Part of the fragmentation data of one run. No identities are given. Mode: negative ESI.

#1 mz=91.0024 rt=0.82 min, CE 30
major, 30-100%: [51.4460, 51.6190, 54.4721, 60.2615, 74.3872, 79.1803]

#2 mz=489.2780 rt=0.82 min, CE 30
major, 30-100%: [283.1106]
minor, 0-5%: [489.2766]

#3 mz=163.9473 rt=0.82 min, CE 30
major, 30-100%: [83.9901]
moderate, 5-30%: [163.9474]

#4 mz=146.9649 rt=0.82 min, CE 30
major, 30-100%: [61.9870]
moderate, 5-30%: [102.9479]
minor, 0-5%: [52.1227, 56.0331, 70.7988, 96.3844, 96.6659]

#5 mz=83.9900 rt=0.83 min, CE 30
major, 30-100%: [50.0022, 83.9901]
minor, 0-5%: [61.4177, 75.7966, 78.4470]

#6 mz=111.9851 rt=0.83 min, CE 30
major, 30-100%: [84.9741]
moderate, 5-30%: [111.9852]
minor, 0-5%: [107.8556, 107.8869]

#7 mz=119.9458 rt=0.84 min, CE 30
major, 30-100%: [61.9870]
minor, 0-5%: [62.5217, 75.1800, 78.1308]

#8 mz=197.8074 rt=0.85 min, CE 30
major, 30-100%: [160.8412, 162.8382, 197.8074]
moderate, 5-30%: [115.9623, 117.9580]
minor, 0-5%: [61.9869, 153.8987]

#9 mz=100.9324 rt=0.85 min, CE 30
major, 30-100%: [100.9324]
minor, 0-5%: [59.0126, 73.0282, 74.9398]

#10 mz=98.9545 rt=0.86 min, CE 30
major, 30-100%: [98.9545]
minor, 0-5%: [81.9980]

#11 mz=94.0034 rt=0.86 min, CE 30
major, 30-100%: [64.0053, 94.0035]
moderate, 5-30%: [57.2367, 72.4534, 91.7013]
minor, 0-5%: [57.0995, 63.8478, 69.4770]

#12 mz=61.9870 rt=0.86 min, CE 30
major, 30-100%: [61.9870]

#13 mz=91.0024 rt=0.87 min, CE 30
major, 30-100%: [74.9895]
moderate, 5-30%: [51.7238, 60.4785, 80.5988, 84.4069]

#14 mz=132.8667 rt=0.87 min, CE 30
major, 30-100%: [132.8667]
minor, 0-5%: [61.9492, 71.0125, 115.0026]

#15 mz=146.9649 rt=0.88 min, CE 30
major, 30-100%: [61.9871]
moderate, 5-30%: [87.9240, 102.9476]
minor, 0-5%: [61.2278, 65.1207, 81.4470, 91.4041, 107.5211]

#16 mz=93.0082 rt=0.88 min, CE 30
major, 30-100%: [65.0132, 93.0082]
moderate, 5-30%: [65.9972]
minor, 0-5%: [64.0053]

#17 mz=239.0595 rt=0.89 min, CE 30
major, 30-100%: [223.0280]
moderate, 5-30%: [91.0209]
minor, 0-5%: [239.0613]

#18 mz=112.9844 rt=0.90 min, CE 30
major, 30-100%: [63.9250, 68.9946, 73.0513, 76.0369, 77.1017, 78.9858, 87.0630, 92.8664, 101.1334]

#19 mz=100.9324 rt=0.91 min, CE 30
major, 30-100%: [100.9324]
minor, 0-5%: [59.0126, 73.0281]

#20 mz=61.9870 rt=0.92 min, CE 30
major, 30-100%: [61.9870]

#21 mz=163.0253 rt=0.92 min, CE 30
major, 30-100%: [65.0132]
moderate, 5-30%: [61.9870]

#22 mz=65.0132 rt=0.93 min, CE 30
major, 30-100%: [65.0132]
minor, 0-5%: [64.0054]

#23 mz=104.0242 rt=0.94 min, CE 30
major, 30-100%: [75.6276, 104.0241]

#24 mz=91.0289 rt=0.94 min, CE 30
major, 30-100%: [50.0023, 91.0289]
moderate, 5-30%: [64.0180]
minor, 0-5%: [65.0132]

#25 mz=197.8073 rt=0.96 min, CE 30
major, 30-100%: [160.8412, 162.8382, 197.8074]

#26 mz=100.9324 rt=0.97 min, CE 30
major, 30-100%: [100.9324]
minor, 0-5%: [73.0281]

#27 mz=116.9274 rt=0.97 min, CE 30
major, 30-100%: [116.9274]
moderate, 5-30%: [99.9245]
minor, 0-5%: [73.0282]

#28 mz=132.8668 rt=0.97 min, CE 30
major, 30-100%: [132.8668]
moderate, 5-30%: [115.0027]
minor, 0-5%: [71.0124]

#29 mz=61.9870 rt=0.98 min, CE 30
major, 30-100%: [61.9870]

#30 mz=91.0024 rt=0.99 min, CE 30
major, 30-100%: [50.0023, 64.0179]
minor, 0-5%: [65.0133]

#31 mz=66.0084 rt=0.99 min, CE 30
major, 30-100%: [66.0084]

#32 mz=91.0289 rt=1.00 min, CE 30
major, 30-100%: [91.0289]
moderate, 5-30%: [50.0023, 64.0179]

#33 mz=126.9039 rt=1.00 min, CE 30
major, 30-100%: [126.9039]
minor, 0-5%: [126.8761, 126.9264]

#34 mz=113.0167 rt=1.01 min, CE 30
major, 30-100%: [68.9945, 79.0286, 113.0167]
moderate, 5-30%: [73.0595, 100.0375]

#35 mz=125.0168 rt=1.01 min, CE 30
major, 30-100%: [83.9903, 91.0289, 125.0165]
moderate, 5-30%: [50.9414, 56.9618, 74.0055]

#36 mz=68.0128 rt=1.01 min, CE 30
major, 30-100%: [68.0128]
moderate, 5-30%: [50.0023]
minor, 0-5%: [65.9972]

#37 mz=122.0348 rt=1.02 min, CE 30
major, 30-100%: [61.9872]
moderate, 5-30%: [84.0997, 95.0234, 122.0352]

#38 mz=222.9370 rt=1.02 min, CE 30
major, 30-100%: [126.9039]

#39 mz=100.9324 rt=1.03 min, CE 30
major, 30-100%: [100.9324]
minor, 0-5%: [59.9244]

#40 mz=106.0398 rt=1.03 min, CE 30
major, 30-100%: [65.0132, 106.0398]

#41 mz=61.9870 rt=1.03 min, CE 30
major, 30-100%: [61.9870]

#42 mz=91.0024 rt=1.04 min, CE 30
major, 30-100%: [50.8409, 60.5422, 79.8191]

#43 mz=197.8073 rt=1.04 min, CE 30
major, 30-100%: [162.8382, 197.8074]
moderate, 5-30%: [160.8412]
minor, 0-5%: [57.9742]

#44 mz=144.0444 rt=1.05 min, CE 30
major, 30-100%: [144.0444]
minor, 0-5%: [116.0493]

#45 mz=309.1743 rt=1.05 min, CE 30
major, 30-100%: [309.1743]
moderate, 5-30%: [96.9589]

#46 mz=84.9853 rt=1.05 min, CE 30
major, 30-100%: [57.9743]
moderate, 5-30%: [84.9854]

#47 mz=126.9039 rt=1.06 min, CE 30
major, 30-100%: [126.9039]
minor, 0-5%: [126.9267]

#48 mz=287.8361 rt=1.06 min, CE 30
major, 30-100%: [229.8607]
moderate, 5-30%: [57.9744]
minor, 0-5%: [165.9161]

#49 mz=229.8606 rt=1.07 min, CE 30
major, 30-100%: [57.9743, 229.8607]
moderate, 5-30%: [165.9159]

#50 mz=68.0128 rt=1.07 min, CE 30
major, 30-100%: [50.0023, 68.0129]
minor, 0-5%: [65.9972]

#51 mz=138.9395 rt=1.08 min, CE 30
major, 30-100%: [57.9743]
moderate, 5-30%: [53.3685, 82.9146, 88.7724, 98.5737]

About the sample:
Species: Arabidopsis thaliana
Acquired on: Thermo Q Exactive HF hybrid Orbitrap
Preparation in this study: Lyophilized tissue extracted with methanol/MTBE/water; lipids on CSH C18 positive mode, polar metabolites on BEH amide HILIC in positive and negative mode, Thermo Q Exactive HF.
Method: HILIC amide, negative mode
Material: plant tissue
Data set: Arabidopsis Nit1 knockout metabolomics
Repository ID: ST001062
